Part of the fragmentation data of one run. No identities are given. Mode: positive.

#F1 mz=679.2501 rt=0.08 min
Product m/z INTENSITY
=======================
337.1024    46
338.1069    10
365.1335    100
366.1372    16
367.1404    4

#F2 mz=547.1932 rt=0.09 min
Product m/z INTENSITY
=======================
233.0740    15
337.1024    100
338.1063    12
339.1072    5

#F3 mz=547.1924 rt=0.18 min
Product m/z INTENSITY
=======================
233.0752    18
337.0498    5
337.1023    100
338.1087    25
339.1063    5

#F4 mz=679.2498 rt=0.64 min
Product m/z INTENSITY
=======================
337.1033    39
338.1108    10
339.1096    2
365.1343    100
366.1384    17
367.1429    4

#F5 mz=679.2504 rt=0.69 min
Product m/z INTENSITY
=======================
149.0579    1
337.1031    43
338.1071    7
365.1342    100
366.1397    18
367.1397    1

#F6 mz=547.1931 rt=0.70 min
Product m/z INTENSITY
=======================
233.0762    15
234.0820    5
337.1024    100
338.1064    21

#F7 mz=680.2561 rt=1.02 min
Product m/z INTENSITY
=======================
337.1040    48
338.1043    6
365.1342    100
365.2567    1
366.1403    16
367.1394    3

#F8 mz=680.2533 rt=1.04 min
Product m/z INTENSITY
=======================
243.0927    1
337.1020    40
337.1573    1
338.1061    13
339.1096    2
347.9994    1
365.1346    100
366.1365    29
367.0369    1
367.1355    2
420.2160    1
452.9803    1

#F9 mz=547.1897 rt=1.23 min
Product m/z INTENSITY
=======================
145.0498    2
233.0787    10
238.9924    2
245.2081    3
265.0632    2
296.9258    2
337.1031    100
337.3214    2
338.1051    22
339.1102    3
347.0391    3
352.0298    2
391.1713    3
393.7731    2
409.0262    2
442.4818    2
487.0787    2
528.2361    2

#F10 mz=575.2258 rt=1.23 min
Product m/z INTENSITY
=======================
101.0639    10
164.9215    9
220.0448    8
233.0833    14
261.1083    44
303.1776    8
306.9378    8
328.1270    11
337.0985    63
337.1630    7
338.1052    20
365.1342    100
365.2012    7
366.1395    47
369.9953    9
399.0610    9
400.8367    7
448.1439    7

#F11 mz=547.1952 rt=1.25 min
Product m/z INTENSITY
=======================
143.0996    2
191.0570    3
201.1185    2
233.0787    20
234.0753    2
235.2105    2
240.1363    2
243.0928    2
243.1298    2
283.0642    2
312.0572    2
336.0858    2
337.1023    100
337.2278    2
338.1046    22
339.1097    2
365.1330    6
379.8950    3

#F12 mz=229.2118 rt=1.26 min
Product m/z INTENSITY
=======================
95.0468     7
105.0282    100
106.0300    6
106.0464    7
109.0572    6
126.0823    7
129.0511    9
134.0082    7
147.0472    10
149.0565    72
150.0605    6
173.0095    7
177.0963    7
184.0919    8
188.0807    7
199.0438    6
215.0195    16
225.0515    11

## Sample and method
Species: Homo sapiens
Instrument: maXis
Study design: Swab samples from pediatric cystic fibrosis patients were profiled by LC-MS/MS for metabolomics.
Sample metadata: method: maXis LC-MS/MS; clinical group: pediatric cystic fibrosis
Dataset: Pediatric CF samples
